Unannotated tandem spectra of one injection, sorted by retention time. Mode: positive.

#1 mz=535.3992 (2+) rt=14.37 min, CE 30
strong, over 40% at m/z 117.0911 / 175.1331.
medium, 10 to 40% at m/z 87.0442 / 89.0598 / 99.0804 / 101.0597 / 115.0755 / 233.1750 / 762.5566.
weak, up to 10% at m/z 97.0649 / 101.0962 / 108.0858 / 118.0943 / 131.0706 / 133.0859 / 147.1021 / 157.1226 / 166.1293 / 176.1364 / 204.1541 / 223.1549 / 241.6868 / 262.1955 / 281.1946 / 291.2173 / 299.0611 / 349.2589 / 407.2997 / 465.3411 / 526.8858 / 646.4731 / 704.5189 / 763.5611 / 820.6005 / 821.6072 / 878.6359.

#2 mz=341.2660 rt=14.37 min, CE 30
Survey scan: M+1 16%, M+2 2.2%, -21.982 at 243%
strong, over 40% at m/z 341.2665.
weak, up to 10% at m/z 341.1805 / 341.1982 / 341.3536.

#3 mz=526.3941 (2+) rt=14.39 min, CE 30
strong, over 40% at m/z 73.0288 / 85.1013 / 526.3944.
medium, 10 to 40% at m/z 89.0597 / 133.0858 / 141.1637 / 283.1752.
weak, up to 10% at m/z 73.0652 / 83.0857 / 86.1046 / 87.0441 / 97.1012 / 99.1167 / 103.0754 / 111.1168 / 115.0752 / 117.0546 / 117.0910 / 161.0810 / 175.1327 / 177.1120 / 181.1948 / 195.1224 / 199.2055 / 205.1072 / 239.1490 / 249.1338 / 284.1780 / 293.1599 / 311.1701 / 323.2060 / 341.2171 / 369.2121 / 481.3733 / 482.3744 / 509.3706.

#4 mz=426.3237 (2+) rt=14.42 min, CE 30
strong, over 40% at m/z 71.0860 / 85.1013 / 89.0597 / 133.0858.
medium, 10 to 40% at m/z 87.0441 / 99.1167 / 117.0908 / 141.1638 / 177.1120 / 409.3426 / 561.3475 / 578.3731 / 636.4151.
weak, up to 10% at m/z 69.0703 / 72.0894 / 73.0288 / 73.0652 / 80.0547 / 83.0856 / 86.1045 / 90.0632 / 102.0674 / 103.0752 / 124.0805 / 131.0701 / 134.0888 / 142.1670 / 165.0909 / 175.0961 / 205.1223 / 339.2201 / 543.3359 / 562.3483 / 579.3748 / 619.3885 / 637.4172.

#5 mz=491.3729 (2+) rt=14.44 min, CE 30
strong, over 40% at m/z 117.0909 / 175.1328.
medium, 10 to 40% at m/z 87.0441 / 115.0752 / 204.1540 / 233.1747 / 291.2169.
weak, up to 10% at m/z 71.0859 / 81.0703 / 85.1014 / 89.0598 / 99.0802 / 101.0596 / 101.0961 / 108.0858 / 118.0943 / 133.0860 / 137.1067 / 157.1221 / 165.0912 / 176.1360 / 193.1417 / 234.1777 / 251.1845 / 262.1957 / 270.7079 / 309.2268 / 349.2593 / 367.2693 / 407.3006 / 474.3489 / 474.8504 / 616.4523 / 657.4750 / 674.5034 / 732.5464.

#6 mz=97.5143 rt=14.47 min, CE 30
strong, over 40% at m/z 56.9429 / 72.9376 / 90.9475.
medium, 10 to 40% at m/z 55.9350 / 87.0041.
weak, up to 10% at m/z 81.0699.

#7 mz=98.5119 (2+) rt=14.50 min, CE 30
strong, over 40% at m/z 72.9376.
medium, 10 to 40% at m/z 55.9351 / 56.9428 / 57.9354 / 68.2234 / 68.2273 / 81.0701 / 87.0045 / 90.9478 / 113.9634 / 131.9743 / 142.5264.
weak, up to 10% at m/z 159.5184 / 163.1505.

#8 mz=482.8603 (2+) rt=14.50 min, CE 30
strong, over 40% at m/z 71.0860 / 85.1014 / 89.0598 / 117.0910 / 133.0859 / 175.1329 / 465.3795.
medium, 10 to 40% at m/z 87.0442 / 99.0804 / 99.1169 / 103.0754 / 108.0857 / 115.0753 / 141.1638 / 191.1276 / 233.1747 / 291.2169 / 466.3823.
weak, up to 10% at m/z 68.1792 / 73.0289 / 83.0858 / 86.1047 / 97.4238 / 101.0961 / 118.0943 / 137.1065 / 151.0974 / 157.1225 / 204.1541 / 209.1382 / 249.1695 / 267.1803 / 273.2425 / 283.1751 / 325.2225 / 407.3375.

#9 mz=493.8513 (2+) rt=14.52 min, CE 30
strong, over 40% at m/z 81.0313 / 117.0909 / 175.1327 / 186.1237 / 679.4584 / 737.5000 / 795.5410.
medium, 10 to 40% at m/z 71.0860 / 85.1014 / 89.0597 / 97.4234 / 115.0751 / 157.1028 / 215.1448 / 233.1749 / 244.1653 / 273.1869 / 291.2161 / 313.1969 / 331.2094 / 389.2507 / 447.2914 / 505.3360 / 563.3737 / 621.4177 / 680.4598 / 738.5019 / 796.5439.
weak, up to 10% at m/z 99.0804 / 101.0597 / 101.0956 / 186.6256 / 485.3365 / 485.8372 / 622.4208 / 853.5865.

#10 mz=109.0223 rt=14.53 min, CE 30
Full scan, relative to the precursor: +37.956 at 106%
strong, over 40% at m/z 97.4253.
medium, 10 to 40% at m/z 99.8926 / 99.9511.

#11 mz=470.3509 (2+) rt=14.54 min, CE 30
strong, over 40% at m/z 71.0860 / 85.1013 / 89.0597 / 133.0858.
medium, 10 to 40% at m/z 87.0443 / 117.0910 / 141.1636 / 177.1121 / 591.3587 / 608.3859 / 666.4247.
weak, up to 10% at m/z 68.0235 / 68.0274 / 69.0704 / 72.0891 / 83.0857 / 86.1046 / 90.0630 / 97.4242 / 99.1168 / 102.0676 / 115.0750 / 131.0699 / 134.0885 / 221.1380 / 325.2053 / 362.2214 / 453.3682 / 592.3612 / 609.3872 / 649.3984 / 667.4280 / 707.4468 / 724.4662 / 725.4722 / 772.3289.

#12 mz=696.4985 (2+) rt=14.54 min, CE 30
strong, over 40% at m/z 115.0753 / 117.0909 / 133.0860 / 175.1329.
medium, 10 to 40% at m/z 99.0806 / 101.0596 / 110.0362 / 149.0232 / 177.1120 / 193.0495 / 206.0578 / 233.1747 / 237.0762 / 281.1030 / 696.5011.
weak, up to 10% at m/z 97.0646 / 97.4269 / 101.0959 / 110.5380 / 118.0943 / 131.0700 / 157.1221 / 184.0444 / 194.0525 / 221.1381 / 291.2166 / 302.0780 / 325.1289 / 369.1544 / 371.2296 / 385.0907 / 852.5934 / 910.6240 / 968.6653 / 1026.7065 / 1084.7484.

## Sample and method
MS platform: Thermo Scientific Q Exactive Plus
Repository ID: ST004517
